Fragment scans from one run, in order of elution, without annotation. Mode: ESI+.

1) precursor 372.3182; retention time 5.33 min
{268.262, 100};
{313.236, 71};
{269.264, 53};
{370.294, 33};
{311.217, 27};
{314.243, 27};
{107.083, 18};
{172.122, 13};
{120.094, 12};
{125.026, 12};
{335.189, 11};
{112.123, 11};
{211.206, 11};
{309.277, 11};
{311.186, 11};
{105.068, 10};
{330.217, 10};
{213.918, 10};
{260.234, 10};
{347.016, 10};
{341.935, 9};
{95.089, 9};
{247.238, 9};
{291.224, 9};
{292.246, 9};
{312.263, 9};
{315.239, 9};
{370.714, 9}

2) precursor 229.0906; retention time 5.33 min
{151.037, 100};
{105.034, 52};
{153.124, 26};
{95.050, 21};
{122.058, 20};
{127.077, 19};
{149.056, 18};
{227.090, 17};
{105.074, 16};
{108.017, 15};
{135.121, 15};
{145.930, 15};
{174.136, 15};
{152.948, 14};
{159.965, 14};
{177.123, 13}

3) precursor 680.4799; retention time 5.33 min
{337.106, 100};
{365.133, 80};
{366.144, 45};
{282.278, 32};
{485.245, 29};
{257.811, 27};
{124.085, 26};
{285.182, 26};
{536.727, 26};
{626.430, 24};
{177.114, 23};
{282.964, 23};
{289.073, 23};
{369.192, 23};
{377.914, 23};
{388.038, 23};
{105.033, 22};
{301.295, 22};
{367.200, 22};
{652.862, 22};
{221.984, 21};
{304.197, 21};
{389.180, 21};
{421.171, 21};
{339.223, 20};
{429.338, 20};
{447.681, 20};
{500.290, 20}

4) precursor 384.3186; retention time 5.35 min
{282.283, 100};
{325.237, 86};
{382.290, 50};
{283.281, 48};
{365.236, 45};
{109.100, 44};
{241.223, 37};
{355.097, 33};
{303.147, 31};
{323.213, 31};
{97.063, 30};
{105.034, 30};
{193.121, 28};
{326.248, 27};
{327.249, 25};
{291.194, 22}

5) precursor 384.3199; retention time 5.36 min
{325.236, 100};
{282.278, 76};
{223.205, 46};
{326.236, 45};
{365.241, 42};
{283.285, 36};
{193.122, 35};
{382.292, 33};
{93.073, 26};
{145.119, 26};
{172.117, 25};
{334.101, 25};
{94.068, 24};
{135.075, 24};
{153.076, 24};
{215.176, 24};
{327.261, 24};
{370.270, 24};
{162.125, 22};
{197.131, 22};
{169.117, 21};
{241.213, 21};
{327.232, 21};
{333.168, 21};
{282.244, 20};
{291.198, 16}

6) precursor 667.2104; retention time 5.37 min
{353.077, 100};
{354.078, 24};
{149.058, 12};
{355.080, 12};
{337.101, 8};
{286.177, 6};
{356.094, 6};
{635.413, 6};
{168.103, 6};
{498.015, 6};
{291.964, 6};
{334.089, 6};
{426.512, 6};
{337.157, 5};
{457.340, 5};
{355.174, 5};
{541.315, 5};
{105.033, 4};
{120.078, 4};
{156.084, 4};
{268.128, 4};
{285.112, 4};
{365.168, 4};
{460.739, 4};
{506.686, 4};
{587.359, 4};
{251.022, 4};
{510.143, 4}

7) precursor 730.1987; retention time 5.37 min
{434.074, 100};
{416.063, 62};
{149.060, 36};
{435.078, 33};
{417.065, 22};
{105.036, 17};
{215.024, 10};
{544.502, 10};
{238.019, 9};
{257.043, 9};
{265.870, 9};
{418.076, 9};
{144.077, 9};
{212.989, 9};
{179.002, 8};
{285.014, 8};
{709.412, 8};
{150.066, 8};
{150.980, 8};
{474.574, 8};
{506.038, 8};
{727.498, 8};
{415.049, 8};
{646.653, 8};
{175.993, 7};
{618.409, 7};
{197.008, 7};
{447.007, 7}

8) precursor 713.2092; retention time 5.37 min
{399.075, 100};
{417.082, 31};
{400.080, 22};
{149.061, 22};
{105.036, 11};
{337.101, 9};
{401.078, 9};
{371.077, 9};
{418.091, 8};
{519.952, 8};
{199.168, 8};
{178.999, 7};
{390.100, 7};
{559.101, 7};
{141.055, 7};
{143.074, 7};
{285.066, 7};
{334.094, 7};
{485.061, 7};
{160.990, 7};
{215.027, 7};
{267.050, 7};
{523.185, 7};
{535.434, 7};
{555.736, 7};
{562.340, 7};
{569.686, 7};
{173.154, 6}

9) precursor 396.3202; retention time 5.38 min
{337.235, 100};
{294.284, 19};
{338.240, 19};
{371.076, 17};
{149.055, 16};
{217.199, 15};
{209.156, 13};
{317.917, 13};
{363.287, 13};
{105.031, 12};
{109.067, 12};
{185.037, 12};
{119.085, 12};
{137.095, 12};
{138.137, 12};
{304.093, 12};
{144.105, 12};
{212.160, 12};
{331.266, 12};
{353.277, 12};
{215.033, 11};
{173.157, 10};
{183.095, 10};
{207.206, 10};
{303.180, 10};
{351.157, 10};
{115.111, 10};
{163.146, 10}

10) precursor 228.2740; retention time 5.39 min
{151.038, 100};
{105.033, 69};
{163.941, 25};
{175.124, 17};
{153.131, 16};
{168.105, 16};
{108.023, 15};
{150.987, 15};
{183.122, 15};
{140.060, 15};
{145.927, 15};
{149.132, 15};
{197.011, 14};
{106.036, 12};
{179.000, 10};
{152.044, 10};
{181.952, 9}

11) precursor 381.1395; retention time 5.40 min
{325.236, 100};
{311.128, 52};
{234.197, 49};
{159.118, 43};
{347.253, 43};
{323.234, 40};
{235.091, 38};
{101.059, 37};
{201.148, 37};
{133.106, 35};
{202.165, 35};
{136.123, 34};
{340.273, 34};
{341.089, 32};
{360.250, 32};
{365.282, 31};
{261.231, 29};
{241.212, 26};
{327.188, 22};
{379.213, 22}

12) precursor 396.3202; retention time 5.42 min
{227.976, 100};
{209.963, 95};
{130.006, 90};
{235.206, 59};
{153.123, 52};
{337.226, 52};
{95.083, 48};
{209.110, 41};
{183.961, 40};
{313.240, 40};
{331.233, 40};
{394.303, 40};
{205.164, 38};
{279.197, 38};
{311.255, 38};
{124.023, 36};
{144.103, 36};
{217.190, 36};
{237.212, 36};
{121.103, 35};
{148.018, 35};
{251.198, 35};
{349.174, 35};
{142.077, 33};
{201.975, 33};
{203.969, 33};
{228.940, 33};
{378.262, 33}

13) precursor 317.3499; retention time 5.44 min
{149.060, 100};
{105.033, 39};
{150.064, 20};
{258.276, 9};
{225.043, 8};
{245.229, 8};
{264.245, 7};
{297.133, 6};
{198.157, 6};
{106.037, 5};
{107.085, 5};
{142.169, 5};
{169.120, 5};
{253.252, 5};
{315.147, 5};
{155.137, 5};
{279.225, 5};
{115.985, 5};
{133.102, 5};
{150.095, 5};
{179.141, 5};
{203.184, 5};
{315.183, 5};
{159.119, 4};
{175.124, 4};
{177.092, 4};
{213.145, 4};
{254.261, 4}

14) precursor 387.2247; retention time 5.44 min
{191.107, 100};
{237.147, 57};
{341.131, 56};
{371.184, 49};
{323.119, 23};
{282.275, 22};
{384.311, 22};
{192.113, 20};
{342.129, 20};
{238.156, 17};
{147.081, 13};
{372.187, 13};
{385.311, 12};
{385.245, 12};
{373.192, 11};
{154.928, 10};
{136.087, 9};
{213.094, 9};
{149.098, 9};
{122.065, 9};
{119.083, 8};
{128.058, 8};
{227.131, 8};
{369.206, 8};
{323.160, 8};
{105.071, 7};
{127.048, 7};
{144.057, 7}

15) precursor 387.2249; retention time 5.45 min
{191.106, 100};
{384.309, 56};
{237.148, 54};
{385.314, 52};
{371.182, 33};
{326.240, 27};
{341.127, 24};
{192.111, 21};
{173.095, 21};
{323.119, 20};
{282.276, 19};
{325.237, 16};
{385.255, 15};
{238.151, 13};
{372.188, 12};
{107.048, 12};
{359.143, 11};
{283.283, 10};
{147.079, 10};
{135.081, 9};
{369.203, 9};
{213.090, 8};
{241.217, 7};
{269.119, 7};
{223.204, 7};
{327.245, 7};
{91.053, 6};
{342.137, 6}

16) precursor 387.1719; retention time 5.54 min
{384.311, 100};
{341.133, 91};
{136.923, 88};
{385.313, 88};
{193.143, 77};
{305.120, 63};
{327.247, 60};
{279.147, 58};
{382.154, 56};
{124.114, 51};
{229.212, 51};
{385.207, 51};
{323.123, 49};
{325.150, 49};
{331.338, 49};
{154.935, 47};
{360.129, 47};
{282.271, 44};
{299.065, 44};
{343.115, 44};
{359.143, 44};
{383.893, 44};
{364.147, 40};
{383.153, 30}

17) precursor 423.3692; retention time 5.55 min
{320.294, 100};
{321.296, 29};
{322.297, 5};
{382.163, 5};
{182.147, 4};
{248.176, 4};
{210.918, 4};
{91.055, 3};
{147.118, 3};
{240.126, 3};
{95.083, 3};
{153.128, 3};
{161.091, 3};
{256.921, 3};
{290.027, 3};
{106.048, 3};
{400.150, 3};
{93.068, 3};
{109.067, 3};
{228.938, 3};
{320.196, 3};
{355.151, 3};
{361.190, 3};
{400.182, 3};
{318.183, 3};
{107.084, 3};
{409.303, 2}

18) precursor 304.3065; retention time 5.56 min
{212.237, 100};
{207.137, 37};
{225.095, 37};
{108.072, 35};
{265.173, 35};
{213.237, 32};
{266.197, 32};
{123.044, 31};
{123.079, 29};
{289.178, 29};
{91.050, 25};
{285.293, 25}

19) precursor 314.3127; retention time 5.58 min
{296.294, 100};
{297.297, 21};
{149.059, 12};
{266.281, 9};
{225.220, 5};
{105.032, 4};
{268.290, 4};
{150.063, 3};
{312.129, 3};
{107.074, 3};
{107.082, 3};
{263.234, 3};
{106.993, 3};
{278.281, 3};
{223.081, 2};
{232.942, 2};
{295.220, 2};
{149.081, 2};
{174.034, 2};
{224.059, 2};
{225.066, 2};
{229.020, 2};
{248.007, 2};
{249.038, 2};
{298.298, 2};
{314.308, 2};
{91.051, 2};
{240.263, 2}

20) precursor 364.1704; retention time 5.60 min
{318.942, 100};
{163.077, 97};
{345.251, 93};
{325.128, 87};
{130.078, 77};
{321.151, 77};
{225.143, 73};
{255.226, 73};
{197.134, 70};
{105.035, 67};
{135.077, 67};
{341.130, 67};
{341.200, 67};
{133.063, 63};
{147.114, 63};
{221.957, 63};
{359.144, 57};
{360.150, 43}

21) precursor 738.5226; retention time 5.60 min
{191.101, 100};
{146.098, 79};
{124.081, 76};
{205.090, 76};
{177.108, 74};
{381.257, 74};
{294.187, 68};
{399.776, 63};
{157.122, 61};
{601.445, 61};
{175.085, 58};
{213.087, 58};
{315.172, 58};
{412.449, 58};
{525.051, 58};
{667.415, 58};
{221.134, 55};
{409.217, 55};
{429.297, 55};
{735.552, 55};
{233.166, 53};
{235.169, 53};
{341.178, 53};
{395.277, 53};
{411.283, 53};
{432.264, 53};
{447.065, 53};
{530.129, 53}

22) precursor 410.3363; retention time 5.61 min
{351.251, 100};
{352.255, 20};
{133.060, 15};
{353.255, 9};
{191.105, 9};
{173.091, 9};
{337.015, 9};
{388.282, 8};
{109.102, 8};
{95.081, 8};
{155.102, 8};
{193.060, 8};
{408.200, 8};
{135.118, 7};
{231.209, 7};
{269.108, 7};
{223.167, 7};
{310.302, 7};
{337.234, 7};
{351.139, 7};
{404.888, 7};
{147.121, 6};
{148.097, 6};
{201.123, 6};
{313.131, 6};
{325.140, 6};
{341.148, 6};
{395.234, 6}

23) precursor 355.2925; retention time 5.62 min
{191.107, 100};
{263.238, 19};
{161.097, 17};
{337.272, 15};
{281.153, 12};
{135.080, 11};
{109.100, 9};
{338.274, 7};
{255.146, 7};
{119.087, 7};
{108.091, 6};
{195.076, 6};
{151.110, 6};
{264.243, 6};
{139.109, 6};
{159.114, 6};
{115.054, 5};
{153.130, 5};
{187.052, 5};
{337.095, 5};
{95.089, 5};
{107.086, 5};
{291.180, 5};
{163.153, 5};
{181.155, 5};
{203.184, 5};
{245.221, 5};
{105.072, 5}

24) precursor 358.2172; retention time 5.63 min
{191.107, 100};
{163.076, 41};
{161.094, 18};
{356.346, 11};
{192.111, 10};
{105.032, 9};
{164.078, 9};
{107.047, 8};
{282.265, 6};
{143.090, 5};
{232.099, 5};
{299.265, 5};
{338.284, 5};
{184.132, 5};
{135.116, 5};
{104.055, 4};
{130.050, 4};
{169.123, 4};
{205.198, 4};
{246.229, 4};
{104.074, 4};
{109.104, 4};
{151.146, 4};
{193.115, 4};
{311.163, 4};
{144.108, 4};
{175.132, 4};
{188.125, 4}

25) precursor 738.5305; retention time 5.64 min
{369.356, 100};
{168.108, 88};
{140.081, 79};
{225.110, 79};
{230.141, 79};
{274.177, 79};
{612.677, 73};
{250.040, 70};
{345.137, 67};
{178.120, 64};
{203.141, 64};
{371.227, 64};
{406.246, 64};
{504.179, 64};
{337.099, 61};
{427.252, 61};
{451.255, 61};
{715.813, 61};
{146.093, 58};
{305.148, 58};
{346.342, 58};
{447.335, 58};
{594.251, 58};
{606.678, 58};
{719.526, 55};
{735.441, 42}

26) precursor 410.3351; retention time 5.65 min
{351.251, 100};
{249.223, 22};
{376.995, 14};
{167.143, 13};
{195.118, 13};
{391.272, 13};
{281.148, 13};
{93.068, 12};
{119.087, 12};
{125.004, 12};
{126.053, 12};
{351.198, 12};
{144.098, 12};
{151.031, 12};
{275.206, 12};
{394.274, 12};
{95.059, 11};
{283.055, 11};
{406.887, 11};
{122.016, 11};
{173.130, 11};
{201.973, 11};
{250.216, 11};
{289.077, 11};
{301.208, 11};
{109.100, 10};
{284.129, 10};
{387.204, 10}

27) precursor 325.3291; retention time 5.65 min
{285.277, 100};
{286.284, 59};
{211.182, 38};
{310.315, 36};
{303.296, 30};
{190.124, 27};
{215.016, 27};
{141.104, 26};
{283.272, 26};
{287.136, 22};
{111.094, 21};
{223.197, 21};
{312.931, 21};
{109.042, 21};
{304.290, 21};
{167.035, 20};
{109.100, 19};
{201.036, 19};
{323.154, 19};
{323.190, 19};
{125.111, 18};
{194.003, 18};
{266.249, 18};
{97.075, 17};
{143.102, 17};
{268.245, 17};
{95.083, 16};
{265.256, 16}

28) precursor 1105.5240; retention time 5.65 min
{1103.487, 100};
{123.082, 4};
{228.097, 3};
{254.134, 3};
{431.264, 3};
{221.116, 3};
{622.316, 2};
{858.502, 2};
{155.068, 2}

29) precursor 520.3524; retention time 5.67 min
{157.123, 100};
{215.164, 70};
{273.205, 37};
{175.133, 16};
{233.174, 13};
{115.075, 13};
{291.214, 13};
{349.259, 11};
{331.249, 11};
{117.092, 10};
{367.266, 7};
{389.290, 6};
{158.125, 6};
{309.223, 6};
{426.207, 5};
{101.094, 4};
{99.082, 4};
{332.243, 4};
{184.074, 4};
{133.080, 4};
{234.176, 4};
{217.181, 4};
{189.133, 3};
{251.188, 3};
{387.270, 3};
{455.178, 3};
{503.217, 3};
{407.305, 3}

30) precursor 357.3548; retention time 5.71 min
{296.294, 100};
{163.075, 24};
{297.295, 17};
{263.234, 15};
{245.224, 12};
{355.281, 12};
{337.272, 8};
{133.101, 8};
{246.236, 7};
{163.144, 7};
{105.030, 6};
{321.129, 5};
{173.099, 5};
{338.273, 5};
{251.135, 4};
{355.184, 4};
{161.132, 4};
{169.159, 4};
{183.144, 4};
{223.996, 4};
{229.204, 4};
{295.251, 4};
{155.147, 4};
{193.168, 4};
{242.014, 4};
{286.009, 4};
{179.178, 4};
{181.889, 4}

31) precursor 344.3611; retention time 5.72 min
{163.075, 100};
{240.233, 69};
{342.366, 49};
{105.036, 46};
{164.080, 45};
{297.298, 45};
{226.220, 33};
{328.320, 30};
{105.070, 28};
{119.052, 25};
{224.893, 25};
{324.935, 25};
{269.301, 24};
{342.346, 24};
{236.106, 23};
{294.924, 23};
{309.239, 23};
{296.298, 20};
{310.314, 20};
{298.293, 17}

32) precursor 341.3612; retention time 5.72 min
{296.296, 100};
{163.074, 42};
{105.032, 32};
{339.106, 30};
{322.303, 28};
{237.075, 27};
{116.069, 22};
{311.266, 22};
{241.234, 21};
{303.892, 21};
{313.188, 21};
{256.214, 20};
{285.031, 20};
{122.100, 19};
{297.298, 19};
{337.095, 19};
{115.090, 18};
{181.981, 18};
{215.100, 18};
{243.066, 18};
{307.117, 18};
{337.362, 18};
{240.231, 17}

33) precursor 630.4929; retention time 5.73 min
{131.106, 100};
{233.171, 65};
{316.320, 63};
{615.459, 58};
{613.452, 54};
{189.147, 51};
{296.296, 49};
{132.109, 47};
{175.133, 40};
{188.101, 40};
{291.223, 40};
{454.225, 40};
{489.942, 40};
{546.021, 40};
{235.809, 39};
{239.121, 39};
{250.827, 39};
{210.117, 37};
{223.131, 37};
{481.307, 37};
{146.088, 35};
{264.918, 35};
{295.942, 35};
{323.242, 35};
{337.099, 35};
{204.902, 33};
{225.155, 33};
{241.216, 33}

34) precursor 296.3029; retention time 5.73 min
{257.245, 100};
{239.234, 38};
{106.073, 30};
{190.997, 27};
{253.244, 26};
{175.114, 24};
{191.131, 24};
{183.025, 22};
{200.064, 22};
{276.054, 22};
{165.164, 21};
{240.255, 21};
{266.996, 21};
{268.295, 21};
{275.257, 20}

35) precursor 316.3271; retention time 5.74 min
{298.309, 100};
{149.060, 37};
{299.314, 31};
{280.297, 10};
{263.273, 10};
{105.034, 8};
{299.216, 8};
{166.050, 7};
{297.229, 6};
{211.064, 6};
{157.122, 6};
{243.209, 6};
{298.176, 6};
{125.130, 5};
{165.164, 5};
{184.141, 5};
{203.933, 5};
{254.296, 5};
{246.173, 5};
{293.982, 5};
{296.303, 5};
{300.229, 5};
{96.088, 5};
{255.288, 5};
{271.908, 5};
{153.128, 5};
{269.304, 5};
{270.281, 5}

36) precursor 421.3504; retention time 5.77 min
{419.242, 100};
{318.273, 84};
{419.663, 73};
{405.141, 65};
{147.119, 62};
{419.278, 62};
{189.002, 59};
{219.025, 59};
{253.146, 59};
{283.198, 59};
{160.084, 57};
{222.906, 57};
{340.121, 57};
{237.109, 54};
{97.993, 51};
{115.069, 51};
{121.102, 51};
{160.844, 51};
{165.088, 51};
{221.232, 51};
{235.095, 51};
{282.252, 51};
{339.271, 51};
{349.316, 51};
{363.344, 43}

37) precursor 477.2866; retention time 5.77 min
{339.231, 100};
{139.049, 80};
{283.172, 44};
{340.233, 36};
{121.100, 26};
{121.040, 22};
{284.176, 19};
{119.083, 14};
{133.101, 13};
{147.117, 12};
{105.072, 11};
{426.266, 9};
{122.048, 9};
{215.089, 9};
{291.872, 9};
{175.107, 8};
{313.217, 8};
{340.403, 8};
{459.268, 8};
{131.080, 8};
{91.056, 8};
{275.206, 8};
{424.851, 8};
{440.292, 8};
{129.057, 7};
{361.119, 7};
{426.361, 7};
{434.101, 7}

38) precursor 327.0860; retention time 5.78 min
{285.278, 100};
{152.062, 35};
{267.268, 31};
{289.157, 28};
{125.133, 26};
{153.066, 26};
{310.309, 24};
{286.281, 20};
{233.032, 18};
{251.049, 18};
{168.056, 18};
{139.116, 17};
{143.097, 17};
{277.234, 16};
{187.180, 15};
{215.027, 15};
{226.079, 15};
{171.080, 14};
{175.019, 14};
{283.202, 14};
{127.075, 14};
{145.121, 14};
{150.987, 14};
{246.154, 14};
{253.222, 14};
{216.034, 13};
{228.090, 13};
{303.295, 13}

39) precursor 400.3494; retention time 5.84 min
{296.295, 100};
{398.325, 22};
{297.296, 17};
{339.256, 13};
{355.149, 8};
{362.272, 6};
{341.923, 6};
{141.000, 5};
{332.928, 5};
{353.934, 5};
{154.098, 5};
{327.013, 5};
{351.280, 5};
{216.169, 5};
{290.261, 5};
{298.323, 5};
{341.267, 5};
{364.815, 5};
{256.020, 4};
{299.155, 4};
{374.901, 4};
{381.197, 4};
{91.057, 4};
{142.124, 4};
{237.217, 4};
{259.134, 4};
{307.866, 4};
{359.205, 4}

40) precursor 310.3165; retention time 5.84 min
{292.298, 100};
{240.247, 84};
{280.299, 82};
{91.051, 62};
{281.304, 62};
{208.940, 56};
{235.168, 53};
{271.193, 51};
{117.000, 49};
{257.237, 49};
{149.129, 47};
{213.165, 47};
{219.209, 47};
{271.255, 47};
{236.946, 44};
{293.205, 44};
{220.121, 42};
{308.239, 40}

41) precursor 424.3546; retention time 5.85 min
{128.063, 100};
{166.024, 96};
{108.089, 92};
{123.079, 92};
{129.072, 84};
{179.143, 84};
{243.137, 84};
{117.069, 80};
{408.203, 80};
{106.951, 76};
{115.111, 76};
{137.988, 76};
{361.232, 76};
{309.208, 68}

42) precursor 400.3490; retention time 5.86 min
{296.294, 100};
{297.297, 41};
{398.326, 25};
{355.150, 18};
{341.276, 13};
{246.226, 13};
{280.758, 13};
{338.140, 12};
{356.160, 12};
{307.071, 11};
{129.082, 11};
{163.083, 11};
{166.983, 11};
{319.144, 11};
{251.201, 10};
{342.271, 10};
{398.390, 10};
{237.179, 10};
{239.238, 10};
{326.934, 10};
{332.019, 10};
{345.259, 10};
{357.283, 10};
{386.691, 10};
{95.082, 9};
{108.913, 9};
{358.076, 9};
{352.214, 9}

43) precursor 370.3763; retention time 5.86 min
{268.262, 100};
{279.225, 51};
{368.426, 43};
{195.037, 36};
{257.230, 32};
{161.132, 31};
{188.046, 31};
{243.209, 31};
{147.063, 29};
{193.193, 29};
{121.106, 27};
{185.137, 27};
{203.181, 27};
{241.195, 27};
{350.253, 27};
{141.114, 26};
{240.115, 26};
{282.279, 26};
{311.231, 26};
{349.234, 26};
{167.058, 25};
{179.180, 25};
{213.163, 25};
{233.229, 25};
{329.177, 25};
{335.251, 25};
{135.113, 22};
{147.112, 21}

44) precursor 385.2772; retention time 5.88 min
{360.247, 100};
{141.095, 97};
{231.055, 83};
{130.048, 80};
{189.168, 80};
{138.091, 73};
{220.213, 73};
{340.264, 73};
{383.323, 73};
{139.092, 70};
{147.081, 70};
{237.219, 70};
{238.230, 70};
{103.052, 67};
{175.132, 67};
{291.275, 67};
{301.046, 67};
{342.236, 67};
{357.226, 67};
{225.042, 63};
{250.839, 63};
{296.910, 63};
{325.325, 63};
{129.065, 57};
{322.302, 57};
{365.267, 50};
{323.316, 47}

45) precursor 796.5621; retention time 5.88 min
{792.585, 100};
{199.126, 63};
{748.399, 63};
{360.688, 61};
{389.252, 61};
{230.159, 58};
{275.163, 58};
{484.270, 58};
{273.161, 55};
{370.376, 55};
{515.265, 55};
{710.302, 55};
{95.085, 53};
{484.947, 53};
{666.249, 53};
{719.530, 53};
{107.045, 50};
{393.137, 50};
{574.579, 50};
{582.033, 50};
{733.915, 50};
{365.140, 47}

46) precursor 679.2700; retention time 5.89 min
{337.103, 100};
{365.136, 74};
{338.104, 19};
{367.137, 15};
{146.096, 12};
{366.141, 12};
{341.242, 10};
{287.161, 9};
{328.662, 6};
{105.031, 6};
{150.053, 6};
{578.814, 6};
{335.174, 5};
{363.237, 5};
{432.264, 5};
{133.086, 5};
{155.097, 5};
{163.073, 5};
{228.205, 5};
{379.233, 5};
{210.120, 5};
{243.151, 5};
{334.203, 5};
{351.877, 5};
{358.196, 5};
{401.726, 5};
{436.303, 5};
{442.208, 5}

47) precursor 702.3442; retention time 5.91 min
{365.134, 100};
{163.075, 29};
{343.153, 19};
{105.033, 15};
{344.161, 6};
{164.078, 6};
{360.346, 4};
{221.144, 4};
{124.080, 3};
{361.351, 3};
{699.466, 3};
{133.090, 2}

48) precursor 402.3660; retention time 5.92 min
{283.263, 100};
{400.346, 60};
{284.269, 42};
{297.298, 27};
{296.296, 24};
{330.268, 21};
{207.179, 18};
{299.909, 17};
{180.001, 16};
{341.264, 16};
{118.085, 15};
{399.307, 15};
{105.033, 14};
{286.961, 14};
{346.268, 14};
{165.019, 14};
{400.273, 14};
{243.138, 13};
{283.101, 13};
{340.263, 13};
{163.075, 11};
{355.144, 9}

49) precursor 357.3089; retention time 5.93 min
{163.076, 100};
{105.033, 18};
{265.251, 18};
{339.290, 10};
{247.239, 8};
{342.336, 7};
{340.294, 5};
{324.324, 4};
{95.087, 4};
{164.080, 4};
{296.292, 3};
{341.284, 3};
{123.115, 3};
{355.148, 3};
{163.147, 3};
{355.259, 2};
{149.130, 2};
{107.087, 2};
{167.138, 2};
{282.262, 2};
{338.667, 2}

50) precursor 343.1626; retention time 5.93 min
{163.075, 100};
{105.033, 36};
{164.077, 13};
{296.291, 5};
{341.348, 4};
{240.232, 4};
{302.192, 4};
{106.035, 3};
{123.115, 3};
{253.178, 3};
{107.035, 3};
{254.099, 3};
{238.224, 2};
{313.110, 2};
{298.313, 2}

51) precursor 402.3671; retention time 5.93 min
{400.341, 100};
{283.262, 19};
{341.271, 6};
{239.226, 4};
{356.284, 4};
{383.294, 4};
{296.295, 4};
{113.058, 3};
{149.066, 3};
{221.134, 3};
{257.253, 3};
{335.935, 3};
{367.173, 3};
{144.099, 3};
{199.056, 3};
{298.305, 3};
{342.258, 3};
{136.920, 3};
{212.021, 3};
{292.158, 3};
{334.196, 3};
{373.161, 3};
{284.264, 2};
{355.148, 2};
{400.180, 2}

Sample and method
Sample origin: Homo sapiens
Instrument: maXis
Study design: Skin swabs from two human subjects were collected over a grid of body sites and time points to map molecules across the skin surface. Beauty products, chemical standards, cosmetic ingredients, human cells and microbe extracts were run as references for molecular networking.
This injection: material: skin swab
Dataset: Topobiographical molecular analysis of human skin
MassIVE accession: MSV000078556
